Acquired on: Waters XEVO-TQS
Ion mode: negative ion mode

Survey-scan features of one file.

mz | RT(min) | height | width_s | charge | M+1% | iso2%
185.016 | 8.74 | 1.1e6 | 42 | - | - | -
227.014 | 8.74 | 1.1e6 | 18 | - | - | -
370.796 | 8.74 | 1.1e6 | 18 | - | - | -
224.837 | 8.74 | 1.0e6 | 24 | - | - | -
116.576 | 8.78 | 1.5e6 | 37 | - | - | -
174.837 | 8.78 | 1.4e6 | 32 | - | - | -
96.985 | 8.78 | 1.3e6 | 26 | - | - | -
96.793 | 8.78 | 7.3e5 | 21 | - | - | -
117.217 | 8.83 | 1.1e6 | 42 | - | - | -
77.009 | 8.83 | 9.2e5 | 40 | - | - | -
120.546 | 8.83 | 8.8e5 | 18 | - | - | -
173.364 | 8.87 | 1.6e6 | 18 | - | - | -
184.888 | 8.87 | 1.5e6 | 16 | - | - | -
128.037 | 8.87 | 1.3e6 | 47 | - | - | -
286.359 | 8.87 | 1.2e6 | 53 | - | - | -
96.921 | 8.87 | 1.2e6 | 32 | - | - | -
232.391 | 8.87 | 1.2e6 | 79 | - | - | -
127.717 | 8.87 | 1.1e6 | 55 | - | - | -
256.078 | 8.87 | 1.1e6 | 34 | - | - | -
136.680 | 8.92 | 1.4e6 | 32 | - | - | -
256.718 | 8.92 | 9.0e5 | 26 | - | - | -
136.936 | 8.96 | 1.6e6 | 55 | - | - | -
179.767 | 8.96 | 1.4e6 | 16 | - | - | -
293.273 | 8.96 | 1.3e6 | 34 | - | - | -
120.866 | 8.96 | 1.2e6 | 21 | - | - | -
111.006 | 8.96 | 9.4e5 | 24 | - | - | -
116.640 | 8.96 | 9.1e5 | 32 | - | - | -
137.128 | 9.00 | 1.3e6 | 29 | - | - | -
364.459 | 9.00 | 7.0e5 | 16 | - | - | -
265.425 | 9.05 | 1.5e6 | 177 | - | - | -
174.773 | 9.05 | 1.5e6 | 24 | - | - | -
232.455 | 9.05 | 1.5e6 | 55 | - | - | -
250.765 | 9.05 | 1.4e6 | 37 | - | - | -
154.350 | 9.05 | 8.6e5 | 21 | - | - | -
174.645 | 9.05 | 6.9e5 | 21 | - | - | -
179.703 | 9.09 | 1.4e6 | 21 | - | - | -
197.308 | 9.09 | 1.2e6 | 21 | - | - | -
292.761 | 9.09 | 1.1e6 | 84 | - | - | -
272.595 | 9.09 | 1.0e6 | 24 | - | - | -
313.886 | 9.09 | 1.0e6 | 50 | - | - | -
286.487 | 9.14 | 1.3e6 | 29 | - | - | -
209.216 | 9.14 | 1.2e6 | 66 | - | - | -
269.138 | 9.14 | 1.1e6 | 26 | - | - | -
498.823 | 9.18 | 1.5e6 | 16 | - | - | -
210.561 | 9.18 | 8.4e5 | 29 | - | - | -
498.631 | 9.22 | 9.0e5 | 32 | - | - | -
250.829 | 9.27 | 1.4e6 | 42 | - | - | -
269.010 | 9.27 | 1.2e6 | 16 | - | - | -
154.478 | 9.27 | 9.9e5 | 47 | - | - | -
175.093 | 9.31 | 1.0e6 | 24 | - | - | -
632.156 | 9.35 | 1.2e6 | 16 | - | - | -
268.690 | 9.35 | 8.5e5 | 40 | - | - | -
632.604 | 9.40 | 1.1e6 | 29 | - | - | -
208.896 | 9.44 | 1.6e6 | 34 | - | - | -
168.755 | 9.44 | 1.1e6 | 21 | - | - | -
118.561 | 9.44 | 1.0e6 | 55 | - | - | -
632.220 | 9.44 | 7.6e5 | 11 | - | - | -
92.631 | 9.44 | 6.6e5 | 18 | - | - | -
632.284 | 9.49 | 1.6e6 | 16 | - | - | -
632.668 | 9.49 | 1.4e6 | 24 | - | - | -
151.917 | 9.49 | 1.1e6 | 29 | - | - | -
114.592 | 9.49 | 1.0e6 | 37 | - | - | -
366.955 | 9.49 | 8.6e5 | 26 | - | - | -
281.173 | 9.49 | 7.6e5 | 32 | - | - | -
632.540 | 9.53 | 1.5e6 | 24 | - | - | -
499.015 | 9.53 | 1.4e6 | 21 | - | - | -
116.704 | 9.53 | 1.2e6 | 18 | - | - | -
93.144 | 9.53 | 1.2e6 | 18 | - | - | -
284.182 | 9.53 | 1.1e6 | 18 | - | - | -
325.153 | 9.53 | 1.0e6 | 21 | - | - | -
77.137 | 9.53 | 1.0e6 | 18 | - | - | -
353.256 | 9.53 | 7.3e5 | 18 | - | - | -
165.042 | 9.57 | 1.3e6 | 34 | - | - | -
196.540 | 9.57 | 1.2e6 | 11 | - | - | -
293.273 | 9.57 | 9.7e5 | 24 | - | - | -
310.877 | 9.57 | 9.6e5 | 21 | - | - | -
217.027 | 9.57 | 6.6e5 | 18 | - | - | -
292.697 | 9.62 | 1.1e6 | 74 | - | - | -
135.783 | 9.62 | 1.0e6 | 21 | - | - | -
253.069 | 9.62 | 9.6e5 | 29 | - | - | -
156.719 | 9.62 | 9.4e5 | 29 | - | - | -
135.975 | 9.62 | 9.1e5 | 47 | - | - | -
227.142 | 9.62 | 7.0e5 | 13 | - | - | -
165.170 | 9.66 | 1.3e6 | 32 | - | - | -
151.853 | 9.66 | 1.3e6 | 29 | - | - | -
253.390 | 9.66 | 8.6e5 | 24 | - | - | -
268.946 | 9.71 | 1.2e6 | 29 | - | - | -
632.348 | 9.71 | 1.1e6 | 55 | - | - | -
115.104 | 9.75 | 1.5e6 | 18 | - | - | -
136.040 | 9.75 | 1.5e6 | 26 | - | - | -
76.689 | 9.75 | 1.4e6 | 42 | - | - | -
499.079 | 9.75 | 1.1e6 | 13 | - | - | -
268.754 | 9.75 | 1.1e6 | 32 | - | - | -
283.798 | 9.75 | 1.1e6 | 40 | - | - | -
452.094 | 9.75 | 1.0e6 | 29 | - | - | -
248.652 | 9.79 | 8.6e5 | 45 | - | - | -
140.649 | 9.84 | 1.4e6 | 32 | - | - | -
478.915 | 9.84 | 6.9e5 | 11 | - | - | -
76.561 | 9.88 | 1.3e6 | 55 | - | - | -
292.825 | 9.97 | 1.6e6 | 116 | - | - | -
256.526 | 9.97 | 1.3e6 | 55 | - | - | -
211.137 | 9.97 | 1.1e6 | 24 | - | - | -
240.970 | 9.97 | 1.0e6 | 18 | - | - | -
311.070 | 9.97 | 8.1e5 | 32 | - | - | -
137.000 | 10.01 | 1.3e6 | 55 | - | - | -
226.822 | 10.01 | 1.3e6 | 18 | - | - | -
185.080 | 10.01 | 1.2e6 | 40 | - | - | -
284.502 | 10.01 | 1.1e6 | 26 | - | - | -
293.337 | 10.01 | 1.0e6 | 26 | - | - | -
576.148 | 10.06 | 1.3e6 | 26 | - | - | -
248.972 | 10.06 | 1.0e6 | 29 | - | - | -
338.981 | 10.10 | 1.1e6 | 32 | - | - | -
227.014 | 10.10 | 1.1e6 | 29 | - | - | -
76.753 | 10.15 | 1.5e6 | 18 | - | - | -
116.640 | 10.15 | 1.5e6 | 29 | - | - | -
269.138 | 10.15 | 1.3e6 | 18 | - | - | -
310.877 | 10.15 | 1.2e6 | 18 | - | - | -
451.902 | 10.15 | 1.1e6 | 21 | - | - | -
114.656 | 10.19 | 1.6e6 | 40 | - | - | -
452.286 | 10.19 | 9.1e5 | 26 | - | - | -
309.021 | 10.23 | 1.3e6 | 32 | - | - | -
632.092 | 10.23 | 1.3e6 | 63 | - | - | -
338.789 | 10.23 | 1.3e6 | 29 | - | - | -
114.592 | 10.23 | 1.2e6 | 18 | - | - | -
498.247 | 10.23 | 1.1e6 | 21 | - | - | -
248.716 | 10.23 | 9.0e5 | 18 | - | - | -
325.153 | 10.28 | 1.5e6 | 50 | - | - | -
421.880 | 10.28 | 1.4e6 | 21 | - | - | -
208.896 | 10.28 | 1.3e6 | 24 | - | - | -
226.758 | 10.28 | 1.1e6 | 24 | - | - | -
117.025 | 10.28 | 1.1e6 | 24 | - | - | -
381.295 | 10.28 | 1.0e6 | 13 | - | - | -
451.710 | 10.32 | 1.6e6 | 45 | - | - | -
498.311 | 10.32 | 1.4e6 | 16 | - | - | -
116.897 | 10.32 | 1.3e6 | 29 | - | - | -
77.201 | 10.32 | 1.2e6 | 26 | - | - | -
241.034 | 10.32 | 1.0e6 | 32 | - | - | -
121.058 | 10.32 | 9.0e5 | 18 | - | - | -
498.951 | 10.36 | 1.6e6 | 84 | - | - | -
310.685 | 10.36 | 1.3e6 | 21 | - | - | -
325.281 | 10.36 | 1.2e6 | 24 | - | - | -
325.089 | 10.36 | 1.1e6 | 18 | - | - | -
253.326 | 10.36 | 9.7e5 | 16 | - | - | -
275.028 | 10.36 | 8.3e5 | 37 | - | - | -
267.346 | 10.41 | 1.6e6 | 63 | - | - | -
241.162 | 10.41 | 1.5e6 | 26 | - | - | -
325.025 | 10.41 | 1.1e6 | 34 | - | - | -
293.017 | 10.45 | 1.5e6 | 21 | - | - | -
137.832 | 10.45 | 1.2e6 | 24 | - | - | -
576.148 | 10.45 | 1.2e6 | 11 | - | - | -
136.104 | 10.45 | 1.1e6 | 29 | - | - | -
92.695 | 10.50 | 1.5e6 | 71 | - | - | -
269.010 | 10.50 | 1.4e6 | 53 | - | - | -
135.719 | 10.50 | 1.3e6 | 50 | - | - | -
248.972 | 10.50 | 1.3e6 | 47 | - | - | -
240.970 | 10.50 | 1.3e6 | 21 | - | - | -
197.052 | 10.50 | 1.2e6 | 26 | - | - | -
156.975 | 10.50 | 1.2e6 | 42 | - | - | -
240.906 | 10.50 | 1.1e6 | 24 | - | - | -
310.941 | 10.50 | 1.1e6 | 29 | - | - | -
366.955 | 10.50 | 1.0e6 | 32 | - | - | -
256.590 | 10.54 | 1.4e6 | 34 | - | - | -
93.144 | 10.54 | 1.4e6 | 53 | - | - | -
184.824 | 10.54 | 1.4e6 | 55 | - | - | -
196.860 | 10.54 | 1.3e6 | 29 | - | - | -
185.144 | 10.54 | 1.0e6 | 32 | - | - | -
157.039 | 10.54 | 9.4e5 | 40 | - | - | -
280.853 | 10.63 | 1.5e6 | 26 | - | - | -
241.354 | 10.63 | 1.3e6 | 24 | - | - | -
452.158 | 10.63 | 9.2e5 | 16 | - | - | -
269.266 | 10.67 | 1.4e6 | 87 | - | - | -
338.917 | 10.67 | 1.3e6 | 29 | - | - | -
196.796 | 10.67 | 1.2e6 | 16 | - | - | -
452.350 | 10.67 | 1.2e6 | 45 | - | - | -
274.772 | 10.67 | 1.2e6 | 34 | - | - | -
325.345 | 10.72 | 1.4e6 | 47 | - | - | -
76.689 | 10.72 | 1.3e6 | 34 | - | - | -
274.708 | 10.72 | 1.2e6 | 18 | - | - | -
421.111 | 10.72 | 1.2e6 | 18 | - | - | -
172.980 | 10.76 | 1.4e6 | 32 | - | - | -
185.016 | 10.76 | 1.3e6 | 16 | - | - | -
152.301 | 10.76 | 1.2e6 | 24 | - | - | -
284.502 | 10.76 | 1.2e6 | 18 | - | - | -
452.222 | 10.85 | 1.5e6 | 42 | - | - | -
136.872 | 10.85 | 1.3e6 | 18 | - | - | -
269.330 | 10.85 | 1.3e6 | 42 | - | - | -
274.900 | 10.85 | 1.2e6 | 34 | - | - | -
135.655 | 10.85 | 1.2e6 | 32 | - | - | -
452.606 | 10.85 | 9.6e5 | 42 | - | - | -
116.961 | 10.89 | 1.5e6 | 24 | - | - | -
114.656 | 10.89 | 1.4e6 | 21 | - | - | -
116.897 | 10.89 | 1.3e6 | 21 | - | - | -
425.144 | 10.94 | 1.2e6 | 24 | - | - | -
280.789 | 10.94 | 1.1e6 | 21 | - | - | -
274.836 | 10.94 | 1.0e6 | 34 | - | - | -
293.209 | 10.98 | 1.5e6 | 13 | - | - | -
169.203 | 10.98 | 1.2e6 | 18 | - | - | -
292.761 | 10.98 | 1.0e6 | 16 | - | - | -
367.019 | 11.02 | 1.2e6 | 42 | - | - | -
118.689 | 11.02 | 9.3e5 | 16 | - | - | -
